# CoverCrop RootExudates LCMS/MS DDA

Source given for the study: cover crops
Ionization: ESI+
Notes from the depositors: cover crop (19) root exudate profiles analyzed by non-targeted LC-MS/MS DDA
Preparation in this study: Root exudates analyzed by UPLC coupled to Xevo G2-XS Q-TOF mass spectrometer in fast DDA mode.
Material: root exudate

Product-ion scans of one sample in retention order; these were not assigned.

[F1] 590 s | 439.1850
| 95.089 | 1925 |
| 140.110 | 1851 |
| 161.067 | 2073 |
| 181.108 | 7549 |
| 204.151 | 1703 |
| 222.093 | 9999 |
| 224.049 | 1851 |
| 241.158 | 2221 |
| 266.167 | 1703 |
| 277.147 | 1777 |
| 280.698 | 1851 |
| 299.034 | 1777 |
| 311.240 | 1629 |
| 318.251 | 3037 |
| 321.136 | 1629 |
| 357.147 | 5801 |
| 358.149 | 3627 |
| 372.168 | 1703 |
| 399.177 | 2166 |
| 399.293 | 2221 |
| 406.870 | 2221 |
| 421.239 | 1777 |

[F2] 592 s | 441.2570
| 165.082 | 1376 |
| 168.038 | 1313 |
| 173.097 | 1313 |
| 183.103 | 2565 |
| 184.982 | 1501 |
| 211.107 | 3815 |
| 213.067 | 1313 |
| 223.044 | 3815 |
| 247.009 | 3127 |
| 258.247 | 2376 |
| 299.184 | 1376 |
| 307.169 | 1751 |
| 316.169 | 1876 |
| 319.212 | 1625 |
| 331.897 | 2001 |
| 341.079 | 1751 |
| 359.157 | 3127 |
| 373.181 | 2439 |
| 387.478 | 2376 |
| 401.103 | 1376 |
| 401.269 | 1625 |
| 441.258 | 9999 |

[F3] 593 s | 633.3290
| 112.110 | 702 |
| 202.053 | 614 |
| 232.135 | 760 |
| 249.116 | 585 |
| 307.186 | 2486 |
| 333.163 | 644 |
| 373.156 | 1287 |
| 446.258 | 644 |
| 469.177 | 965 |
| 489.229 | 760 |
| 500.686 | 614 |
| 505.068 | 1053 |
| 505.802 | 673 |
| 511.227 | 644 |
| 525.326 | 760 |
| 555.343 | 965 |
| 571.235 | 702 |
| 577.304 | 673 |
| 588.276 | 1462 |
| 589.354 | 731 |
| 592.877 | 673 |
| 633.338 | 9999 |

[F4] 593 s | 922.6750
| 115.077 | 1936 |
| 117.087 | 1152 |
| 175.134 | 3457 |
| 295.197 | 3686 |
| 347.231 | 1521 |
| 462.179 | 968 |
| 533.790 | 1152 |
| 581.426 | 1383 |
| 644.344 | 1521 |
| 710.212 | 1152 |
| 791.067 | 1014 |
| 791.311 | 1152 |
| 821.463 | 1106 |
| 838.373 | 1014 |
| 840.934 | 1014 |
| 843.690 | 1567 |
| 849.089 | 1152 |
| 875.816 | 1060 |
| 877.144 | 1198 |
| 891.127 | 4331 |
| 909.229 | 1152 |
| 922.672 | 9999 |

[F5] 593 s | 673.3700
| 188.110 | 1855 |
| 217.125 | 659 |
| 233.195 | 598 |
| 266.253 | 1406 |
| 274.124 | 748 |
| 312.237 | 1256 |
| 313.102 | 1286 |
| 330.198 | 598 |
| 348.194 | 1346 |
| 377.281 | 718 |
| 395.058 | 718 |
| 415.028 | 598 |
| 507.595 | 718 |
| 507.945 | 628 |
| 510.028 | 808 |
| 552.324 | 688 |
| 586.863 | 688 |
| 595.875 | 748 |
| 614.710 | 748 |
| 657.373 | 838 |
| 659.054 | 1137 |
| 673.376 | 9999 |

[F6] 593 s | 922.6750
| 66.096 | 2425 |
| 117.097 | 4123 |
| 184.962 | 4001 |
| 465.343 | 1516 |
| 466.225 | 1516 |
| 487.339 | 1758 |
| 515.350 | 1819 |
| 558.226 | 1637 |
| 577.284 | 1819 |
| 597.413 | 1394 |
| 653.002 | 2001 |
| 691.331 | 2364 |
| 703.075 | 1576 |
| 718.523 | 1394 |
| 737.369 | 1394 |
| 759.386 | 1819 |
| 795.762 | 1394 |
| 839.749 | 1455 |
| 841.914 | 1394 |
| 914.232 | 1819 |
| 915.755 | 2425 |
| 922.669 | 9999 |

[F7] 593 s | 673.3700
| 101.055 | 278 |
| 131.069 | 333 |
| 167.090 | 458 |
| 226.951 | 278 |
| 233.128 | 528 |
| 253.087 | 333 |
| 309.202 | 569 |
| 311.163 | 278 |
| 315.190 | 333 |
| 329.214 | 389 |
| 352.219 | 361 |
| 395.281 | 292 |
| 440.303 | 333 |
| 545.758 | 278 |
| 547.052 | 444 |
| 551.208 | 333 |
| 574.240 | 278 |
| 608.269 | 417 |
| 616.325 | 278 |
| 638.513 | 375 |
| 655.009 | 305 |
| 673.378 | 9999 |

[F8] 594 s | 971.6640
| 109.073 | 665 |
| 140.062 | 479 |
| 271.164 | 612 |
| 374.181 | 532 |
| 423.194 | 1277 |
| 472.791 | 638 |
| 540.069 | 691 |
| 549.282 | 665 |
| 659.052 | 745 |
| 676.241 | 638 |
| 681.391 | 1782 |
| 724.531 | 532 |
| 744.073 | 532 |
| 787.297 | 532 |
| 830.097 | 665 |
| 838.301 | 771 |
| 849.010 | 532 |
| 885.184 | 505 |
| 885.202 | 990 |
| 939.114 | 1730 |
| 969.638 | 532 |
| 971.660 | 9999 |

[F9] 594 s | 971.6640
| 514.146 | 621 |
| 514.309 | 486 |
| 530.333 | 311 |
| 589.182 | 540 |
| 600.314 | 729 |
| 632.030 | 270 |
| 665.486 | 257 |
| 672.382 | 297 |
| 677.372 | 311 |
| 738.952 | 270 |
| 787.410 | 270 |
| 791.219 | 324 |
| 810.203 | 1594 |
| 843.433 | 324 |
| 849.900 | 284 |
| 889.986 | 270 |
| 894.421 | 527 |
| 932.291 | 446 |
| 932.971 | 626 |
| 954.140 | 338 |
| 963.019 | 270 |
| 971.657 | 9999 |

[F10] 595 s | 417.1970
| 110.037 | 4545 |
| 123.042 | 2819 |
| 152.110 | 1045 |
| 167.120 | 1091 |
| 195.089 | 1045 |
| 210.086 | 9999 |
| 219.112 | 1045 |
| 227.072 | 2819 |
| 237.120 | 1000 |
| 253.074 | 1045 |
| 285.956 | 2727 |
| 293.220 | 1091 |
| 309.135 | 1727 |
| 315.238 | 1182 |
| 334.848 | 1818 |
| 349.157 | 1591 |
| 371.231 | 1864 |
| 377.203 | 1136 |
| 383.293 | 1773 |
| 399.279 | 1091 |
| 400.396 | 1410 |
| 417.201 | 1691 |

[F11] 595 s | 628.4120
| 83.091 | 5219 |
| 101.060 | 9999 |
| 102.062 | 6230 |
| 246.179 | 6088 |
| 273.104 | 3767 |
| 276.189 | 3913 |
| 286.103 | 5942 |
| 337.230 | 3332 |
| 351.202 | 4348 |
| 351.217 | 3767 |
| 369.808 | 3479 |
| 408.693 | 5361 |
| 445.898 | 4057 |
| 473.211 | 3623 |
| 483.722 | 3332 |
| 491.272 | 3623 |
| 540.317 | 7533 |
| 546.073 | 3479 |
| 581.877 | 4782 |
| 582.324 | 3188 |
| 584.386 | 3479 |
| 606.288 | 3188 |

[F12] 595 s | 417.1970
| 110.033 | 1559 |
| 110.037 | 699 |
| 123.039 | 734 |
| 171.137 | 999 |
| 175.142 | 652 |
| 210.088 | 9999 |
| 211.092 | 1590 |
| 230.124 | 652 |
| 234.151 | 530 |
| 249.151 | 510 |
| 264.203 | 795 |
| 275.128 | 612 |
| 277.064 | 856 |
| 305.105 | 835 |
| 334.860 | 835 |
| 361.151 | 856 |
| 361.247 | 1019 |
| 377.076 | 673 |
| 377.163 | 774 |
| 377.238 | 2120 |
| 378.173 | 591 |
| 415.191 | 1019 |
